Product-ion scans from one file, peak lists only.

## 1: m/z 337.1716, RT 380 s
1) 219.0572 / 10%
2) 337.1722 / 100%

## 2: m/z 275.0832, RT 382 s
1) 115.0543 / 9%
2) 117.0699 / 5%
3) 125.0152 / 3%
4) 133.0649 / 11%
5) 159.0207 / 3%
6) 178.0777 / 2%
7) 193.1014 / 19%
8) 219.0571 / 5%
9) 257.0727 / 100%
10) 275.0832 / 56%

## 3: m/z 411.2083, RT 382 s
1) 275.0833 / 100%
2) 276.0867 / 16%
3) 411.2084 / 28%

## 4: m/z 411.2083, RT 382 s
1) 193.1014 / 8%
2) 257.0728 / 35%
3) 275.0833 / 100%

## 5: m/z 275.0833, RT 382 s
1) 115.0543 / 10%
2) 117.0699 / 5%
3) 125.0152 / 3%
4) 133.0649 / 11%
5) 159.0206 / 3%
6) 178.0777 / 2%
7) 193.1013 / 19%
8) 219.0570 / 5%
9) 257.0726 / 100%
10) 275.0831 / 56%

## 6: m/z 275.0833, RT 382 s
1) 193.1016 / 18%
2) 257.0728 / 100%
3) 275.0833 / 61%

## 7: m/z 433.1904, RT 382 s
1) 297.0652 / 100%
2) 433.1903 / 70%

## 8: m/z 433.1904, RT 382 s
1) 297.0652 / 100%
2) 433.1903 / 87%

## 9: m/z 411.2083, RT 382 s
1) 257.0729 / 34%
2) 275.0833 / 100%

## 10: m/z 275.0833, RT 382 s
1) 115.0543 / 10%
2) 117.0700 / 5%
3) 125.0152 / 3%
4) 133.0649 / 12%
5) 159.0208 / 3%
6) 193.1014 / 19%
7) 219.0571 / 5%
8) 257.0728 / 100%
9) 275.0833 / 56%

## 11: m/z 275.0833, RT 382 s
1) 193.1015 / 17%
2) 257.0728 / 100%
3) 275.0833 / 60%

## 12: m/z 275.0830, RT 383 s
1) 115.0542 / 10%
2) 117.0699 / 5%
3) 133.0648 / 11%
4) 159.0204 / 3%
5) 193.1012 / 18%
6) 219.0568 / 5%
7) 257.0725 / 100%
8) 275.0830 / 56%

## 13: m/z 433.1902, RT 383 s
1) 297.0652 / 100%
2) 433.1902 / 69%

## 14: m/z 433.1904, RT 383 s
1) 297.0652 / 100%
2) 433.1902 / 72%

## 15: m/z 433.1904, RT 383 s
1) 297.0652 / 100%
2) 433.1902 / 81%

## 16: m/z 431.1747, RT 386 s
1) 295.0497 / 100%
2) 431.1746 / 34%

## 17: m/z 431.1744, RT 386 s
1) 295.0495 / 100%
2) 431.1744 / 38%

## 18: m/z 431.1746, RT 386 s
1) 295.0497 / 100%
2) 431.1747 / 37%

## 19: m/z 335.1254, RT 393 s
1) 335.1256 / 100%

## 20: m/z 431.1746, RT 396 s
1) 295.0497 / 100%
2) 313.0599 / 4%
3) 336.0761 / 3%
4) 431.1747 / 36%

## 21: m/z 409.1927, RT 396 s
1) 191.0856 / 2%
2) 213.0313 / 2%
3) 273.0677 / 100%
4) 409.1927 / 50%

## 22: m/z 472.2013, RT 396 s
1) 295.0497 / 100%
2) 431.1747 / 90%
3) 449.1856 / 13%
4) 472.2010 / 6%

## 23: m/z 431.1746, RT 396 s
1) 295.0498 / 100%
2) 313.0602 / 4%
3) 336.0765 / 3%
4) 431.1748 / 36%

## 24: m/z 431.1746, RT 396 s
1) 295.0497 / 100%
2) 431.1740 / 49%

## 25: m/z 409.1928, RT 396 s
1) 191.0858 / 2%
2) 213.0313 / 2%
3) 273.0677 / 100%
4) 409.1928 / 49%

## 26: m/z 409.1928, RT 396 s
1) 273.0677 / 100%
2) 409.1928 / 63%

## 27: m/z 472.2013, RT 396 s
1) 409.1929 / 100%
2) 410.1962 / 27%
3) 411.1991 / 4%
4) 431.1748 / 63%
5) 432.1781 / 16%
6) 472.2014 / 48%

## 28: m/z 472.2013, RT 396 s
1) 295.0497 / 100%
2) 431.1748 / 93%
3) 449.1858 / 14%

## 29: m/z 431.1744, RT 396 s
1) 295.0496 / 100%
2) 313.0600 / 4%
3) 336.0761 / 3%
4) 431.1745 / 35%

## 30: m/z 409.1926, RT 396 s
1) 191.0857 / 2%
2) 213.0313 / 3%
3) 273.0677 / 100%
4) 409.1927 / 47%

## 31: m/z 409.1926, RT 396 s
1) 273.0676 / 100%
2) 409.1922 / 59%

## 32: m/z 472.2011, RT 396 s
1) 295.0496 / 100%
2) 431.1746 / 93%
3) 449.1853 / 15%

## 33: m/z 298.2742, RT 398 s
1) 62.0603 / 100%
2) 298.2745 / 62%

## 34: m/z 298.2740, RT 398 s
1) 62.0602 / 100%
2) 298.2744 / 68%

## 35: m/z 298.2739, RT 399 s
1) 298.2739 / 100%

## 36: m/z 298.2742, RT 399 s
1) 62.0603 / 100%
2) 298.2746 / 61%

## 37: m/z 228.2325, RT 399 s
1) 228.2325 / 100%

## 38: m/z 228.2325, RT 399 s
1) 88.0758 / 7%
2) 102.0914 / 4%
3) 228.2325 / 100%

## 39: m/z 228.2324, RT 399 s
1) 88.0758 / 7%
2) 102.0914 / 4%
3) 228.2325 / 100%

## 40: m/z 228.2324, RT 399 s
1) 228.2326 / 100%

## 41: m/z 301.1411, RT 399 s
1) 228.2325 / 74%
2) 229.2357 / 11%
3) 301.1412 / 100%

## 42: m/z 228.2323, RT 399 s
1) 88.0758 / 8%
2) 102.0914 / 4%
3) 228.2324 / 100%

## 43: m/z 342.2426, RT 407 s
1) 342.2426 / 100%

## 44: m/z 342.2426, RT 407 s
1) 69.0700 / 4%
2) 81.0699 / 6%
3) 137.1326 / 3%
4) 150.0551 / 100%
5) 190.0863 / 6%
6) 274.1804 / 4%
7) 342.2426 / 73%

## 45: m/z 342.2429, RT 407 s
1) 81.0700 / 5%
2) 150.0552 / 100%
3) 190.0865 / 6%
4) 342.2428 / 77%

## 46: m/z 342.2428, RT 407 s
1) 69.0700 / 5%
2) 81.0700 / 5%
3) 150.0552 / 100%
4) 190.0863 / 6%
5) 274.1805 / 4%
6) 342.2427 / 72%

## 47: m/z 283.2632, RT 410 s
1) 265.2527 / 48%
2) 283.2632 / 100%

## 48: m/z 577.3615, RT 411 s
1) 577.3617 / 100%

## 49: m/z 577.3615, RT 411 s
1) 323.1253 / 2%
2) 351.1203 / 21%
3) 396.1782 / 14%
4) 441.2360 / 34%
5) 577.3617 / 100%

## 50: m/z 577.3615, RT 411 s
1) 351.1208 / 11%
2) 396.1780 / 15%
3) 441.2362 / 37%
4) 577.3616 / 100%

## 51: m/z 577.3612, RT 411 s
1) 351.1201 / 20%
2) 396.1782 / 15%
3) 441.2358 / 33%
4) 577.3615 / 100%

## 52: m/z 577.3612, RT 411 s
1) 351.1202 / 11%
2) 396.1778 / 15%
3) 441.2359 / 36%
4) 577.3614 / 100%

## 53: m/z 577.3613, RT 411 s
1) 323.1250 / 2%
2) 351.1202 / 21%
3) 396.1782 / 15%
4) 441.2359 / 33%
5) 577.3615 / 100%

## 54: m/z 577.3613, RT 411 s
1) 351.1205 / 11%
2) 396.1780 / 15%
3) 441.2361 / 34%
4) 577.3615 / 100%

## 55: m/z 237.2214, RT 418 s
1) 69.0700 / 25%
2) 81.0700 / 21%
3) 83.0855 / 25%
4) 135.1169 / 20%
5) 219.2109 / 42%
6) 237.2214 / 100%

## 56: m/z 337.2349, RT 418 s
1) 201.0525 / 100%
2) 337.2352 / 94%

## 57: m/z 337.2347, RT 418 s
1) 237.2213 / 29%
2) 255.2318 / 43%
3) 256.2352 / 7%
4) 337.2348 / 100%

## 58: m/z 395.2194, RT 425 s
1) 259.0945 / 100%
2) 395.2187 / 29%

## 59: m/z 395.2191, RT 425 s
1) 259.0942 / 100%
2) 395.2184 / 30%

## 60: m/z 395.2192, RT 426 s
1) 341.2662 / 100%
2) 395.2192 / 98%

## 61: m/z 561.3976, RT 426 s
1) 561.3980 / 100%

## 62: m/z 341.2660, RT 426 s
1) 341.2660 / 100%

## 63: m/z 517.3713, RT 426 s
1) 517.3716 / 100%

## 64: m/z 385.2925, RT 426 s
1) 385.2928 / 100%

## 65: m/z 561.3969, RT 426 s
1) 341.2660 / 96%
2) 342.2694 / 18%
3) 385.2921 / 100%
4) 386.2955 / 21%
5) 395.2190 / 50%
6) 473.3445 / 95%
7) 474.3480 / 24%
8) 517.3708 / 96%
9) 518.3741 / 23%
10) 561.3969 / 76%

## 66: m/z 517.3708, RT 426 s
1) 341.2660 / 87%
2) 342.2694 / 16%
3) 385.2921 / 90%
4) 386.2955 / 19%
5) 395.2190 / 45%
6) 429.3183 / 100%
7) 430.3215 / 24%
8) 473.3445 / 86%
9) 474.3480 / 22%
10) 517.3708 / 86%

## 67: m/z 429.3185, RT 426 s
1) 429.3187 / 100%

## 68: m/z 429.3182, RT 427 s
1) 385.2921 / 90%
2) 386.2955 / 19%
3) 429.3183 / 100%

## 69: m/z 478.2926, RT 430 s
1) 297.1096 / 20%
2) 342.1674 / 59%
3) 478.2920 / 100%

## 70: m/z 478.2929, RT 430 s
1) 297.1097 / 21%
2) 342.1676 / 58%
3) 478.2921 / 100%

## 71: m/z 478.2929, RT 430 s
1) 297.1100 / 17%
2) 342.1678 / 59%
3) 478.2888 / 100%

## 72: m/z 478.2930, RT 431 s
1) 478.2931 / 100%

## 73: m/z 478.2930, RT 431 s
1) 297.1099 / 20%
2) 342.1678 / 59%
3) 478.2925 / 100%

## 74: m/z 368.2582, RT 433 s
1) 69.0700 / 8%
2) 81.0699 / 11%
3) 150.0551 / 8%
4) 162.0551 / 9%
5) 176.0709 / 5%
6) 178.0863 / 14%
7) 190.0863 / 14%
8) 218.1176 / 6%
9) 232.1333 / 9%
10) 368.2585 / 100%

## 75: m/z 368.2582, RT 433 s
1) 368.2585 / 100%

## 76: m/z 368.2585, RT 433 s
1) 69.0700 / 8%
2) 81.0700 / 11%
3) 150.0552 / 8%
4) 162.0552 / 10%
5) 176.0709 / 5%
6) 178.0865 / 14%
7) 190.0865 / 13%
8) 218.1179 / 7%
9) 232.1335 / 10%
10) 368.2588 / 100%

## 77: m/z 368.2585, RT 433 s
1) 368.2585 / 100%

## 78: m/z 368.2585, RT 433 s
1) 69.0700 / 9%
2) 81.0700 / 12%
3) 150.0552 / 9%
4) 162.0553 / 11%
5) 176.0708 / 5%
6) 178.0865 / 15%
7) 190.0865 / 15%
8) 218.1179 / 7%
9) 232.1333 / 10%
10) 368.2587 / 100%

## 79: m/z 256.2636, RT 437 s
1) 256.2636 / 100%

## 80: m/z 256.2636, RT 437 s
1) 88.0758 / 6%
2) 102.0914 / 3%
3) 256.2639 / 100%

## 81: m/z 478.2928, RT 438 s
1) 297.1100 / 9%
2) 342.1678 / 54%
3) 478.2913 / 100%

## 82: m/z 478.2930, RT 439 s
1) 478.2929 / 100%

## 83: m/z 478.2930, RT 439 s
1) 297.1099 / 10%
2) 342.1679 / 54%
3) 478.2919 / 100%

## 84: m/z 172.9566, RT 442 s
1) 90.9033 / 24%
2) 131.9300 / 48%
3) 149.9407 / 100%
4) 172.9567 / 11%

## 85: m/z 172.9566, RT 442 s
1) 90.9034 / 24%
2) 131.9301 / 52%
3) 149.9407 / 100%

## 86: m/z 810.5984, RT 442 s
1) 57.0702 / 4%
2) 69.0700 / 3%
3) 81.0700 / 3%
4) 86.0965 / 19%
5) 95.0856 / 4%
6) 146.9820 / 35%
7) 605.5499 / 4%
8) 627.5322 / 20%
9) 751.5247 / 24%
10) 810.5986 / 100%

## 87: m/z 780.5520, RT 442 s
1) 109.1013 / 1%
2) 121.1012 / 1%
3) 135.1170 / 1%
4) 146.9819 / 12%
5) 575.5033 / 2%
6) 597.4859 / 9%
7) 721.4787 / 19%
8) 780.5529 / 100%

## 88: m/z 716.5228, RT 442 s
1) 215.9846 / 23%
2) 217.9800 / 16%
3) 716.5231 / 100%

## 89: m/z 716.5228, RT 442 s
1) 67.0544 / 5%
2) 69.0700 / 7%
3) 81.0700 / 6%
4) 83.0856 / 5%
5) 95.0856 / 6%
6) 97.1013 / 4%
7) 121.1013 / 4%
8) 135.1171 / 3%
9) 575.5039 / 100%
10) 716.5228 / 25%

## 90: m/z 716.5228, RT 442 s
1) 67.0544 / 5%
2) 69.0700 / 7%
3) 81.0700 / 7%
4) 83.0856 / 5%
5) 95.0856 / 6%
6) 97.1013 / 4%
7) 121.1013 / 4%
8) 135.1170 / 3%
9) 575.5040 / 100%
10) 716.5233 / 25%

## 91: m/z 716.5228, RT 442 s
1) 67.0544 / 5%
2) 69.0700 / 7%
3) 81.0700 / 6%
4) 83.0856 / 6%
5) 95.0856 / 6%
6) 97.1013 / 4%
7) 121.1014 / 5%
8) 135.1171 / 3%
9) 575.5040 / 100%
10) 716.5231 / 27%

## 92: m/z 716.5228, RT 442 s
1) 67.0544 / 6%
2) 69.0700 / 8%
3) 81.0700 / 7%
4) 83.0856 / 6%
5) 95.0857 / 7%
6) 97.1013 / 4%
7) 121.1014 / 5%
8) 135.1171 / 3%
9) 575.5041 / 100%
10) 716.5231 / 25%

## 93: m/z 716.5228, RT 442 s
1) 67.0544 / 6%
2) 69.0700 / 8%
3) 81.0700 / 7%
4) 83.0856 / 5%
5) 95.0856 / 7%
6) 97.1013 / 4%
7) 121.1013 / 4%
8) 135.1170 / 4%
9) 575.5039 / 100%
10) 716.5231 / 27%

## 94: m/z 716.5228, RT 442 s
1) 67.0544 / 5%
2) 69.0700 / 8%
3) 81.0700 / 7%
4) 83.0856 / 6%
5) 95.0856 / 7%
6) 97.1012 / 3%
7) 121.1013 / 4%
8) 575.5038 / 100%
9) 716.5228 / 27%

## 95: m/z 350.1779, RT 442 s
1) 305.1199 / 5%
2) 307.1356 / 23%
3) 309.1512 / 85%
4) 325.1461 / 5%
5) 327.1618 / 100%
6) 350.1779 / 17%

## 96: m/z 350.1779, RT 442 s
1) 307.1355 / 21%
2) 309.1512 / 90%
3) 327.1619 / 100%
4) 350.1781 / 16%

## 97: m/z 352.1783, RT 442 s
1) 174.9902 / 14%
2) 185.0110 / 20%
3) 189.0059 / 38%
4) 199.0266 / 14%
5) 203.0215 / 23%
6) 309.1364 / 16%
7) 311.1519 / 100%
8) 329.1625 / 51%
9) 329.3234 / 20%
10) 352.1779 / 15%

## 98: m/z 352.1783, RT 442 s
1) 75.0262 / 17%
2) 91.0575 / 19%
3) 93.0368 / 25%
4) 185.0109 / 19%
5) 189.0058 / 36%
6) 203.0215 / 21%
7) 309.1366 / 17%
8) 311.1518 / 100%
9) 329.1626 / 47%
10) 329.3236 / 58%

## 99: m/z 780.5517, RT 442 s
1) 109.1012 / 1%
2) 121.1012 / 1%
3) 135.1169 / 1%
4) 146.9818 / 13%
5) 575.5035 / 2%
6) 597.4855 / 9%
7) 721.4785 / 19%
8) 780.5525 / 100%

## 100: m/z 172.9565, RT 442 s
1) 158.9642 / 23%
2) 170.9611 / 6%
3) 172.9565 / 100%
